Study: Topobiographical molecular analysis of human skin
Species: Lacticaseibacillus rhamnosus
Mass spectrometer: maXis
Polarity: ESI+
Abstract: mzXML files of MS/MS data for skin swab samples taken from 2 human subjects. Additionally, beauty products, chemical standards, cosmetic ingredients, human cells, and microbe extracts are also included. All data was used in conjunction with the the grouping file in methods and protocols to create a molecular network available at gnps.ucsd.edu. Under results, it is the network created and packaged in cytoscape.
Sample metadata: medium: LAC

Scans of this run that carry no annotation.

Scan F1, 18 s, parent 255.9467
          idx           m/e    norm. int.
=========================================
            1      214.9196           100
            2      140.9185            21
            3      232.9303            21
            4      233.9372            16
            5      158.9311            13
            6      217.9547            11
            7      236.9281            11
            8      234.9210             9
            9      186.9261             9
           10      238.8945             8
           11      250.9443             8
           12      253.9094             8
           13      251.9483             8
           14      145.9024             7

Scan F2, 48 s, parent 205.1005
          idx           m/e    norm. int.
=========================================
            1      188.0748           100
            2      146.0632            76
            3      118.0692            54
            4      144.0842            27
            5      115.0589            26
            6      143.0767            25
            7      189.0751            25
            8      133.0895            19
            9      117.0628            17
           10      171.9435            16
           11      147.0683            15
           12      153.9330            15
           13      128.0491            14
           14      159.0918            14

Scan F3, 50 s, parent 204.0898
          idx           m/e    norm. int.
=========================================
            1      146.0624           100
            2      188.0750            30
            3      118.0671            30
            4      117.0615            23
            5      159.0928            20
            6      142.0688            16
            7      115.0552            14
            8      130.0677            13
            9       91.0558            12
           10      126.0450            12
           11      140.0492            11
           12      147.0651            11
           13      144.0828            11
           14      190.0827            11

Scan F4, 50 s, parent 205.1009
          idx           m/e    norm. int.
=========================================
            1      146.0631           100
            2      188.0742            96
            3      115.0557            47
            4      130.0682            41
            5      118.0668            37
            6      117.0577            35
            7      189.0766            28
            8      170.0664            24
            9      144.0823            23
           10      142.0679            22
           11      143.0742            21
           12      116.0472            19
           13      131.0749            18
           14       91.0562            17

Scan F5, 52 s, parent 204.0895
          idx           m/e    norm. int.
=========================================
            1      188.0741           100
            2      146.0630            22
            3      118.0669            14
            4      143.0775            13
            5      159.0944            11
            6      142.0674            10
            7      144.0791             9
            8      170.0694             7
            9      115.0560             6
           10      117.0604             6
           11      143.8962             6
           12      132.0806             6
           13      164.9716             5
           14       91.0537             5

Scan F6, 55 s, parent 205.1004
          idx           m/e    norm. int.
=========================================
            1      188.0733           100
            2      146.0645            89
            3      118.0676            43
            4      117.0607            39
            5      130.0669            36
            6      115.0580            34
            7      143.0752            34
            8      144.0859            30
            9      159.0924            29
           10      142.0670            28
           11       89.0400            16
           12      132.0789            15
           13      189.0741            15
           14      150.9323            13

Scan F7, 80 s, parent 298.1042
          idx           m/e    norm. int.
=========================================
            1      136.0647           100
            2      137.0684            29
            3      119.0327            21
            4      221.9070            13
            5      270.8594            13
            6      156.9282            13
            7      244.9171            12
            8      288.8774            12
            9      281.0782            11
           10      110.9621            11
           11      128.9871            11
           12      163.0511            10
           13      230.9567             9
           14      240.8412             9

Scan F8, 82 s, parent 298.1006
          idx           m/e    norm. int.
=========================================
            1      136.0636           100
            2      231.1139            13
            3      127.9051            12
            4      220.8653            12
            5      106.9987            11
            6       97.0321            11
            7      133.9053            10
            8      154.9884            10
            9      207.1058            10
           10      137.0627            10
           11      249.8817            10
           12      215.9860            10
           13      223.8875            10
           14      132.0888             9

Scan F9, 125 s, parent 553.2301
          idx           m/e    norm. int.
=========================================
            1      204.0906           100
            2      138.0579            65
            3      186.0804            35
            4      222.1007            30
            5      544.2341            30
            6      168.0673            29
            7      510.2231            28
            8      144.0691            28
            9      546.2072            25
           10      126.0576            25
           11      544.7344            25
           12      442.1927            23
           13      426.2018            20
           14      498.1965            19

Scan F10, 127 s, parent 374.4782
          idx           m/e    norm. int.
=========================================
            1      138.0583           100
            2      358.1324            54
            3      126.0551            50
            4      168.0707            40
            5      322.1260            33
            6      357.1478            31
            7      204.0909            26
            8      340.1275            23
            9      144.0682            20
           10      186.0830            20
           11      212.0715            18
           12      187.0855            18
           13      335.1340            18
           14      253.1001            17

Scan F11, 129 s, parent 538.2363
          idx           m/e    norm. int.
=========================================
            1      204.0903           100
            2      138.0583            43
            3      538.2413            17
            4      241.1244            16
            5      186.0780            16
            6      335.1511            16
            7      168.0675            15
            8      126.0571            13
            9      129.1039            12
           10      420.2001            12
           11      533.2308            12
           12      534.2579            11
           13      512.7465            10
           14      402.1952             9

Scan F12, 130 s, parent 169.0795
          idx           m/e    norm. int.
=========================================
            1      169.0777           100
            2      115.0559            60
            3      116.0643            16
            4      141.0593            13
            5      153.0287            13
            6      117.0649            13
            7      114.0504            11
            8       99.9909            11
            9      142.0674            11
           10      140.0547            11
           11      167.0652            11
           12       89.0411            10
           13      149.0179            10
           14      125.9892            10

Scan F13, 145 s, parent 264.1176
          idx           m/e    norm. int.
=========================================
            1      264.1169           100
            2      219.0953            78
            3      218.0870            70
            4      217.0772            31
            5      262.1038            23
            6      220.1015            18
            7      205.0771            15
            8      239.1405            15
            9      216.0717            14
           10      247.0863            13
           11      206.0871            12
           12      221.1061            11
           13      242.9261            10
           14      203.0648             9

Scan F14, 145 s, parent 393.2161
          idx           m/e    norm. int.
=========================================
            1      393.2164           100
            2      120.0839            29
            3      299.7546            19
            4      189.0395            18
            5      133.0299            17
            6      164.0507            17
            7      188.0781            17
            8      260.1045            17
            9      378.0964            16
           10      268.1462            16
           11      170.0631            15
           12      192.1173            15
           13      332.8224            15
           14      242.0836            15

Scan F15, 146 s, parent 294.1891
          idx           m/e    norm. int.
=========================================
            1      270.1856           100
            2      294.1882            45
            3      129.1058            42
            4      132.1056            30
            5      197.1329            29
            6      271.1902            23
            7      169.1375            21
            8      247.1811            20
            9      231.1744            18
           10      230.1414            16
           11      211.1057            14
           12      236.1402            14
           13      226.1562            13
           14      165.1479            13

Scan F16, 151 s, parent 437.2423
          idx           m/e    norm. int.
=========================================
            1      437.2405           100
            2      311.1378            13
            3      349.7668            11
            4      359.4406            10
            5      283.0791            10
            6      295.1069            10
            7      111.0753             9
            8      362.1946             9
            9      158.1039             9
           10      172.0322             9
           11      129.1091             9
           12      372.2179             9
           13      395.1854             9
           14      396.1704             9

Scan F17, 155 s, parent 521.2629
          idx           m/e    norm. int.
=========================================
            1      521.2657           100
            2      336.1287            17
            3      476.4603            16
            4      461.4082            14
            5      480.4801            13
            6      515.1768            13
            7      489.5116            12
            8      387.1413            12
            9      412.1997            12
           10      461.1519            12
           11      177.1143            11
           12      112.0900            11
           13      353.1408            11
           14      260.1558            11

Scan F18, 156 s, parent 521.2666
          idx           m/e    norm. int.
=========================================
            1      521.2636           100
            2      503.3103             7
            3      418.8363             6
            4      465.9865             6
            5      518.2058             6
            6      210.1163             6
            7      292.1419             6
            8      406.2091             6
            9      397.3193             6
           10      449.4898             5
           11      480.4932             5
           12      228.1123             5
           13      155.0008             5
           14      238.1051             5

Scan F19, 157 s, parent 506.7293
          idx           m/e    norm. int.
=========================================
            1      506.7285           100
            2      497.7309            37
            3      450.2871            17
            4      468.8803            15
            5      377.6904            13
            6      447.2199            13
            7      504.7168            13
            8      476.4125            12
            9      497.7660            12
           10      441.1949            11
           11      504.2388            11
           12      415.7688            11
           13      489.1201            11
           14      500.6544            11

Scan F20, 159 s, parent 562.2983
          idx           m/e    norm. int.
=========================================
            1      229.1577           100
            2      230.1618            24
            3      360.1942            23
            4      405.1956            18
            5      121.0338            16
            6      562.2922            16
            7      361.1772            15
            8      483.2699            15
            9      545.2623            15
           10      555.8181            15
           11      558.7338            15
           12      560.2386            15
           13      130.0638            14
           14      141.0688            14

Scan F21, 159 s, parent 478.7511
          idx           m/e    norm. int.
=========================================
            1      477.2340           100
            2      229.1588            65
            3      426.6508            59
            4      430.1499            49
            5      462.1946            49
            6      377.6556            47
            7      271.1738            44
            8      138.0543            43
            9      418.1853            42
           10      323.1550            41
           11      370.9680            41
           12      387.0083            41
           13      230.1075            40
           14      277.1276            40

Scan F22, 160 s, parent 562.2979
          idx           m/e    norm. int.
=========================================
            1      229.1570           100
            2      360.1987            68
            3      230.1588            46
            4      317.1389            40
            5      424.2592            35
            6      493.6037            34
            7      130.0931            34
            8      550.2429            34
            9      316.8966            33
           10      217.0396            31
           11      467.0862            31
           12      139.0962            30
           13      387.1726            30
           14      316.1379            29

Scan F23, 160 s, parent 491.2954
          idx           m/e    norm. int.
=========================================
            1      229.1589           100
            2      217.0862            32
            3      263.1409            26
            4      129.1042            17
            5      218.0898            17
            6      385.2223            16
            7      120.0836            14
            8      369.7126            12
            9      230.1618            12
           10      471.2487            12
           11      381.2004            12
           12      243.1488            11
           13      122.0622            11
           14      182.0690            10

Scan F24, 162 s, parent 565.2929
          idx           m/e    norm. int.
=========================================
            1      565.2921           100
            2      229.1592            12
            3      360.2018             5
            4      362.6679             3
            5      493.5153             3
            6      557.7892             2
            7      135.0308             2
            8      230.1685             2
            9      491.6525             2
           10      426.1785             2
           11      324.9380             2
           12      316.1288             2
           13      294.1817             2
           14      538.1429             2

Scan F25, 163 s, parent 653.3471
          idx           m/e    norm. int.
=========================================
            1      653.3464           100
            2      244.1331            15
            3      208.1030            10
            4      405.0314             9
            5      193.0502             9
            6      537.3312             9
            7      245.1357             8
            8      634.4042             8
            9      603.7892             8
           10      304.1402             8
           11      597.4722             8
           12      244.1023             7
           13      228.1123             7
           14      397.1171             7

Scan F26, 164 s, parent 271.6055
          idx           m/e    norm. int.
=========================================
            1      130.0683           100
            2      215.0796            71
            3      269.1434            71
            4      233.0754            70
            5      242.0805            64
            6      227.1116            61
            7      170.0605            57
            8      232.0885            55
            9      258.1169            51
           10      236.0808            45
           11      211.0514            45
           12      190.0526            39
           13      194.8811            38
           14      214.1024            38

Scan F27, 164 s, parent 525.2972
          idx           m/e    norm. int.
=========================================
            1      525.2944           100
            2      516.8484            11
            3      428.7115             9
            4      521.0212             9
            5      518.2828             9
            6      338.8251             9
            7      365.2253             9
            8      246.1357             8
            9      250.1081             8
           10      199.9642             8
           11      163.0232             8
           12      201.1331             8
           13      484.2454             8
           14      360.9844             8

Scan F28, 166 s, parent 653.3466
          idx           m/e    norm. int.
=========================================
            1      653.3426           100
            2      409.2814             9
            3      606.9651             9
            4      377.9688             8
            5      624.1615             8
            6      645.9530             8
            7      369.1583             8
            8      216.9985             8
            9      266.0497             8
           10      203.1861             7
           11      574.9896             7
           12      200.1133             7
           13      187.0730             7
           14      304.9037             7

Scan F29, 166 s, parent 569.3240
          idx           m/e    norm. int.
=========================================
            1      569.3251           100
            2      566.2849            13
            3      498.7027            11
            4      517.0836            10
            5      507.7821            10
            6      567.2374            10
            7      361.6536             9
            8      456.7675             9
            9      499.2403             9
           10      566.5461             9
           11      226.9662             9
           12      447.7332             9
           13      184.1413             8
           14      509.7156             8

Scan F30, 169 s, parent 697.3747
          idx           m/e    norm. int.
=========================================
            1      697.3725           100
            2      213.1281            13
            3      589.1590            12
            4      176.1099            11
            5      668.6327            11
            6      136.0798            10
            7      455.1707            10
            8      492.7380            10
            9      509.7740            10
           10      524.0536            10
           11      558.7479            10
           12      533.3186             9
           13      691.8658             9
           14      336.8548             9

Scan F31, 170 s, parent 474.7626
          idx           m/e    norm. int.
=========================================
            1      367.7138           100
            2      368.2167            54
            3      187.1109            24
            4      368.7102            21
            5      474.7630            21
            6      129.1053            18
            7      120.0808            18
            8      229.1596            15
            9      215.1082            15
           10      199.1071            15
           11      442.0866            13
           12      394.2146            13
           13      214.1048            12
           14      331.8145            12

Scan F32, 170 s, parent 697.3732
          idx           m/e    norm. int.
=========================================
            1      697.3718           100
            2      621.9573            10
            3      525.2978            10
            4      552.3069             9
            5      694.9453             9
            6      668.2830             9
            7      630.8625             9
            8      585.0869             8
            9      519.7554             7
           10      508.2842             7
           11      571.2662             6
           12      391.2061             6
           13      694.3792             6
           14      436.1934             6

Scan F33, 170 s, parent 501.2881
          idx           m/e    norm. int.
=========================================
            1      320.1303           100
            2      303.1043            44
            3      159.0941            39
            4      486.2505            31
            5      321.1351            26
            6      491.8598            25
            7      380.1798            20
            8      371.2129            19
            9      278.2976            18
           10      463.9322            18
           11      498.2694            18
           12      463.0331            18
           13      499.0226            18
           14      329.1425            18

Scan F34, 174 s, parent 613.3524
          idx           m/e    norm. int.
=========================================
            1      613.3506           100
            2      610.3269            22
            3      492.1686             8
            4      214.8796             8
            5      341.1392             8
            6      514.2518             8
            7      139.0516             8
            8      564.2288             8
            9      610.8177             8
           10      384.2392             7
           11      529.1334             7
           12      279.1177             7
           13      458.9081             7
           14      203.1057             7

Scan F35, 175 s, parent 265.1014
          idx           m/e    norm. int.
=========================================
            1      265.1027           100
            2      206.0837            84
            3      205.0806            45
            4      247.0929            35
            5      235.0923            22
            6      167.0658            19
            7      183.0310            17
            8      219.0980            17
            9      238.1450            16
           10      192.8761            15
           11      207.0686            15
           12      168.0719            14
           13      178.0684            14
           14      130.8914            13

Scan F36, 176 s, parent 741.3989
          idx           m/e    norm. int.
=========================================
            1      741.3995           100
            2      674.9061            12
            3      736.3725             9
            4      275.1083             8
            5      477.2377             8
            6      211.1409             8
            7      460.9213             8
            8      674.8183             7
            9      552.7464             7
           10      281.1016             7
           11      583.7454             7
           12      686.4879             7
           13      210.0932             6
           14      721.3489             6

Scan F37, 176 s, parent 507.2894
          idx           m/e    norm. int.
=========================================
            1      247.1287           100
            2      233.1692            99
            3      261.1649            52
            4      159.0968            51
            5      229.1608            35
            6      234.1765            33
            7      120.0839            32
            8      132.0823            26
            9      103.0510            22
           10      248.1376            22
           11      262.1538            21
           12      394.1981            20
           13      487.2291            20
           14      421.6945            18

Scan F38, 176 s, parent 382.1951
          idx           m/e    norm. int.
=========================================
            1      382.1958           100
            2      293.1519             9
            3      380.2008             9
            4      360.1804             9
            5      379.1866             8
            6      379.6862             7
            7      379.7122             6
            8      247.9675             6
            9      365.8336             5
           10      174.0756             5
           11      341.8375             5
           12      193.1414             5
           13      276.0691             5
           14      315.9131             5

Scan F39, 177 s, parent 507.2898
          idx           m/e    norm. int.
=========================================
            1      261.1645           100
            2      247.1299            90
            3      233.1677            51
            4      120.0839            45
            5      320.1290            37
            6      374.2415            24
            7      234.1781            23
            8      487.2325            23
            9      303.1022            21
           10      501.7498            18
           11      488.2408            17
           12      229.1602            16
           13      283.0958            15
           14      233.0846            14

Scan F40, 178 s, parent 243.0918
          idx           m/e    norm. int.
=========================================
            1      243.0918           100
            2      198.0682            29
            3      216.0815            16
            4      199.0703            11
            5      145.0825             9
            6      172.0916             8
            7      156.0525             8
            8      145.0365             7
            9      197.9920             7
           10      214.0263             7
           11      130.0662             6
           12      192.0980             6
           13      153.0533             6
           14      117.0606             6

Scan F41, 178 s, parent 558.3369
          idx           m/e    norm. int.
=========================================
            1      360.1973           100
            2      263.1436            32
            3      361.1992            29
            4      368.2265            12
            5      120.0833            12
            6      362.1975            11
            7      153.1001            11
            8      254.1490            10
            9      440.2235             9
           10      217.0791             8
           11      264.1479             8
           12      367.7039             7
           13      490.0706             7
           14      538.3967             7

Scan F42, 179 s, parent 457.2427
          idx           m/e    norm. int.
=========================================
            1      457.2409           100
            2      454.2331            18
            3      454.7345            16
            4      455.2352            10
            5      440.0087             9
            6      434.2087             8
            7      199.0997             7
            8      432.7193             7
            9      414.2535             7
           10      415.6959             7
           11      417.2277             7
           12      308.2399             7
           13      451.7606             6
           14      107.0543             6

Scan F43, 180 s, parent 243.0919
          idx           m/e    norm. int.
=========================================
            1      243.0922           100
            2      198.0679            24
            3      172.0898            21
            4      200.0860            17
            5      180.0298            10
            6      213.0468             9
            7      170.0787             9
            8      102.0458             9
            9      120.0817             8
           10      208.9215             8
           11      101.0358             8
           12      145.0772             8
           13      240.9647             8
           14      103.0546             7

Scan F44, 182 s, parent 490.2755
          idx           m/e    norm. int.
=========================================
            1      490.2697           100
            2      305.1627            45
            3      393.2154            35
            4      349.1868            28
            5      243.1264            22
            6      437.2361            21
            7      488.2498            19
            8      261.1354            19
            9      481.2739            18
           10      468.2454            18
           11      465.2240            17
           12      217.1076            15
           13      419.2247            15
           14      469.4835            15

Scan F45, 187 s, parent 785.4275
          idx           m/e    norm. int.
=========================================
            1      785.4252           100
            2      248.1273            13
            3      521.2659            13
            4      663.4332            12
            5      741.3679            12
            6      557.7610            12
            7      783.4240            11
            8      288.1444            10
            9      603.5205            10
           10      116.0729            10
           11      326.1581            10
           12      357.1742            10
           13      716.6559            10
           14      783.7246            10

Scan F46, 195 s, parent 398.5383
          idx           m/e    norm. int.
=========================================
            1      233.0740           100
            2      383.8575            53
            3      189.0470            51
            4      251.0829            43
            5      255.0612            38
            6      277.1006            38
            7      365.1530            28
            8      145.0197            27
            9      234.0757            27
           10      138.0496            24
           11      321.1243            23
           12      376.9911            22
           13      384.1801            22
           14      275.0918            21

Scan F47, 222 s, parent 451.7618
          idx           m/e    norm. int.
=========================================
            1      451.7609           100
            2      129.1059            57
            3      447.5124            40
            4      104.0567            37
            5      130.0894            34
            6      130.1099            34
            7      157.0626            33
            8      147.1171            32
            9      203.0711            30
           10      191.0866            30
           11      428.7650            27
           12      440.5108            26
           13      438.2311            25
           14      424.2100            24

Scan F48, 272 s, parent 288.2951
          idx           m/e    norm. int.
=========================================
            1      288.2941           100
            2      215.8750            10
            3      131.0531            10
            4      240.9215             9
            5      106.0882             9
            6      186.8337             9
            7      210.8492             7
            8      236.8944             7
            9      230.8328             7
           10      228.9541             6
           11      206.8969             6
           12      232.9893             6
           13      241.9197             6
           14      224.9035             6

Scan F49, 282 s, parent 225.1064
          idx           m/e    norm. int.
=========================================
            1      225.1059           100
            2      206.0872            82
            3      207.0950            49
            4      205.0811            42
            5      168.0708            20
            6      218.9807            14
            7      191.0767            14
            8      216.9693            14
            9      115.0573            13
           10      136.9326            13
           11      130.9324            13
           12      160.9324            11
           13      210.8665            11
           14      184.0252            11

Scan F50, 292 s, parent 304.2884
          idx           m/e    norm. int.
=========================================
            1      304.2897           100
            2      256.2673            65
            3      257.2711            12
            4      125.9914             9
            5      220.8792             9
            6      213.0497             8
            7      222.9778             8
            8       95.0866             8
            9      289.1852             8
           10       97.9963             7
           11      301.8933             7
           12      237.2374             7
           13      252.8963             7
           14      258.2730             7

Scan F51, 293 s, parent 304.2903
          idx           m/e    norm. int.
=========================================
            1      304.2913           100
            2      256.2692            47
            3      257.2732            32
            4      246.1170            15
            5      207.0114            13
            6      130.8983            12
            7      133.1056            12
            8      192.9093            12
            9      168.9575            12
           10      110.0610            11
           11      193.1110            11
           12      118.0872            11
           13      204.1284            11
           14      184.9680            10

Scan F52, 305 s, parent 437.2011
          idx           m/e    norm. int.
=========================================
            1      437.2010           100
            2      394.2173            11
            3      328.1366             9
            4      333.1672             9
            5      124.0899             8
            6      374.3698             8
            7      407.4808             8
            8      251.1661             7
            9      315.0653             7
           10      327.0927             7
           11      267.1682             7
           12      273.9023             7
           13      295.2231             7
           14      124.9933             7

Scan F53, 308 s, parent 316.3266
          idx           m/e    norm. int.
=========================================
            1      316.3270           100
            2      260.9713            11
            3      257.0981            11
            4      173.7949            11
            5      189.0696            11
            6      217.0952            11
            7      214.2504            10
            8      106.0872            10
            9      298.3101            10
           10      222.1471             9
           11      287.1555             9
           12      314.2469             8
           13      271.1083             8
           14      210.1653             8

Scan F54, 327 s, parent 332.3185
          idx           m/e    norm. int.
=========================================
            1      332.3188           100
            2      284.2971            17
            3      235.9220            15
            4      233.8918            13
            5      314.8853            13
            6      181.8571            11
            7      242.8703            11
            8      305.3589            11
            9      204.9021            11
           10      224.8916            11
           11      228.9842            11
           12      185.0952            10
           13      292.1385            10
           14      292.8528            10

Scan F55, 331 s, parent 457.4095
          idx           m/e    norm. int.
=========================================
            1      457.4077           100
            2      398.3400            30
            3      455.3816            13
            4      270.0810            13
            5      423.2643            12
            6      310.7872            12
            7      356.7947            12
            8      350.8836            12
            9      294.7961            11
           10      397.2837            11
           11      271.0592            11
           12      337.8667            10
           13      382.7709            10
           14      388.6573            10

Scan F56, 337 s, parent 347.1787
          idx           m/e    norm. int.
=========================================
            1      347.1784           100
            2      295.1985            16
            3      228.0638            13
            4      266.1512            12
            5      149.0155            11
            6      131.0015             9
            7      338.1792             8
            8      338.6787             8
            9      331.2158             7
           10      339.1753             7
           11      313.2111             7
           12      293.0642             6
           13      311.0715             6
           14      220.8785             6

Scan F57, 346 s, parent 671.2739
          idx           m/e    norm. int.
=========================================
            1      347.1322           100
            2      650.9163            15
            3      595.7865            14
            4      525.8901            14
            5      341.2531            13
            6      508.7193            13
            7      585.5392            12
            8      656.9126            12
            9      626.4742            12
           10      669.5059            12
           11      533.8607            11
           12      588.4738            11
           13      651.9671            11
           14      312.0612            11

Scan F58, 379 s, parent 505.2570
          idx           m/e    norm. int.
=========================================
            1      503.3592           100
            2      505.2576            99
            3      343.1920            81
            4      377.1225            76
            5      419.7079            65
            6      435.6868            61
            7      485.2263            60
            8      461.3313            57
            9      170.9982            56
           10      328.3600            56
           11      419.2009            56
           12      433.9781            56
           13      460.8872            56
           14      376.7248            55

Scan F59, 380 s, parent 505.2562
          idx           m/e    norm. int.
=========================================
            1      505.2581           100
            2      160.0228            68
            3      440.0108            59
            4      410.7272            53
            5      221.9515            50
            6      412.2199            49
            7      484.1929            47
            8      273.0932            45
            9      419.7009            45
           10      501.3134            45
           11      175.0242            43
           12      463.2942            43
           13      464.1551            42
           14      481.7147            42

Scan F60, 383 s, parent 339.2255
          idx           m/e    norm. int.
=========================================
            1      321.2186           100
            2      339.2253            74
            3      322.2235            32
            4       98.9713            17
            5      235.1040            15
            6      219.2044            14
            7      213.2065            13
            8      209.0854            12
            9      295.1274            11
           10      211.0369            11
           11      231.1412            10
           12      295.1992            10
           13      105.0023            10
           14      337.2126            10
